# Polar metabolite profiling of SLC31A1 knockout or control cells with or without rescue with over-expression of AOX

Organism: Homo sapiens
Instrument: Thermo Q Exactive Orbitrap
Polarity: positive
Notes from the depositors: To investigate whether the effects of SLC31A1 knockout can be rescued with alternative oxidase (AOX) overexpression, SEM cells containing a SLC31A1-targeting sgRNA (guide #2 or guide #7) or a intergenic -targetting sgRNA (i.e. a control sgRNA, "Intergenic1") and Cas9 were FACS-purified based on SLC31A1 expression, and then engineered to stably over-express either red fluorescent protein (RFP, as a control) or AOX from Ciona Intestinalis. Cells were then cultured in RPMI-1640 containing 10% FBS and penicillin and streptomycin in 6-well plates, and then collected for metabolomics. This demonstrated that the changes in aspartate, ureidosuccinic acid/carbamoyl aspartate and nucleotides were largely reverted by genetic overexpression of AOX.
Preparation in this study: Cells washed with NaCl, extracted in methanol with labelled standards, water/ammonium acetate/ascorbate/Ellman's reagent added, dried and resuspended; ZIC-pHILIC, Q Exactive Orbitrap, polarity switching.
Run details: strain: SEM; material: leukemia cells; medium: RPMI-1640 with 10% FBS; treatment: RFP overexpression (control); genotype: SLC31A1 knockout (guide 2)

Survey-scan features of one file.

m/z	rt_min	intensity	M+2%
137.104	13.63	9.1e5	-
175.119	13.86	8.6e6	-
128.954	14.09	1.5e6	-
146.165	14.09	4.4e5	-
175.119	14.12	3.7e7	-
176.116	14.12	5.7e5	-
197.101	14.12	4.8e5	-
158.092	14.12	4.3e5	-
185.127	14.14	1.1e7	-
184.124	14.14	5.5e5	-
74.096	14.27	9.7e5	-
128.954	16.44	4.1e5	-
146.165	16.44	3.8e5	-
146.165	16.63	4.1e5	-
128.954	16.81	5.3e5	-
146.165	16.91	4.7e5	-
128.954	16.99	6.9e5	-
128.954	17.12	8.0e5	-
128.954	17.22	9.1e5	-
165.087	17.30	1.5e6	-
128.954	17.43	1.4e6	-
128.954	17.56	7.2e6	-
149.023	17.76	5.1e5	-
128.948	17.78	2.0e6	-
128.914	17.81	7.3e5	-
128.957	17.83	2.6e6	-
128.992	17.83	9.8e5	-
274.895	17.83	6.7e5	-
718.797	17.83	5.0e5	-
250.949	17.83	4.2e5	-
380.899	17.86	4.1e6	-
381.876	17.86	1.2e6	-
128.945	17.86	6.0e5	-
274.898	17.86	5.9e5	-
833.781	17.86	5.1e5	-
614.806	17.88	3.7e6	5
636.789	17.88	3.3e6	-
658.771	17.88	3.3e6	-
128.958	17.88	2.7e6	-
420.866	17.88	1.9e6	-
764.731	17.88	1.4e6	-
354.894	17.88	1.3e6	-
358.917	17.88	1.1e6	-
698.760	17.88	1.1e6	-
811.798	17.88	9.6e5	-
605.790	17.88	7.1e5	-
316.920	17.88	6.2e5	-
581.836	17.88	5.2e5	-
422.884	17.88	4.3e5	-
717.828	17.88	4.1e5	-
84.963	17.88	4.0e5	-
234.918	17.91	1.0e8	1
274.910	17.91	9.1e7	2
168.946	17.91	3.8e7	-
318.899	17.91	1.5e7	-
424.863	17.91	9.6e6	-
208.938	17.91	7.9e6	-
486.864	17.91	5.9e6	3
508.846	17.91	5.2e6	4
592.828	17.91	4.5e6	-
592.802	17.91	3.4e6	-
212.936	17.91	3.0e6	-
800.806	17.91	2.5e6	-
906.771	17.91	2.4e6	-
128.947	17.91	9.1e5	-
727.816	17.91	8.3e5	-
665.818	17.91	8.0e5	-
864.777	17.91	7.8e5	-
707.806	17.91	7.6e5	-
948.758	17.91	7.1e5	-
685.823	17.91	7.0e5	-
749.794	17.91	6.5e5	-
917.763	17.91	6.0e5	-
866.752	17.91	5.6e5	-
926.782	17.91	5.2e5	-
645.807	17.91	4.4e5	-
656.799	17.91	4.2e5	-
340.881	17.93	5.3e7	2
380.873	17.93	3.1e7	-
446.845	17.93	2.1e7	-
486.838	17.93	1.2e7	3
402.881	17.93	1.1e7	3
296.917	17.93	8.2e6	-
654.826	17.93	4.4e6	5
632.843	17.93	4.4e6	5
526.883	17.93	4.3e6	5
676.804	17.93	3.7e6	4
698.787	17.93	3.4e6	5
738.808	17.93	2.9e6	5
694.841	17.93	1.8e6	-
720.770	17.93	1.7e6	-
804.753	17.93	1.4e6	-
928.755	17.93	1.2e6	-
643.835	17.93	9.1e5	-
826.735	17.93	7.9e5	-
742.753	17.93	7.9e5	-
382.877	17.93	7.4e5	-
895.780	17.93	6.5e5	-
954.678	17.93	6.5e5	-
932.701	17.93	6.4e5	-
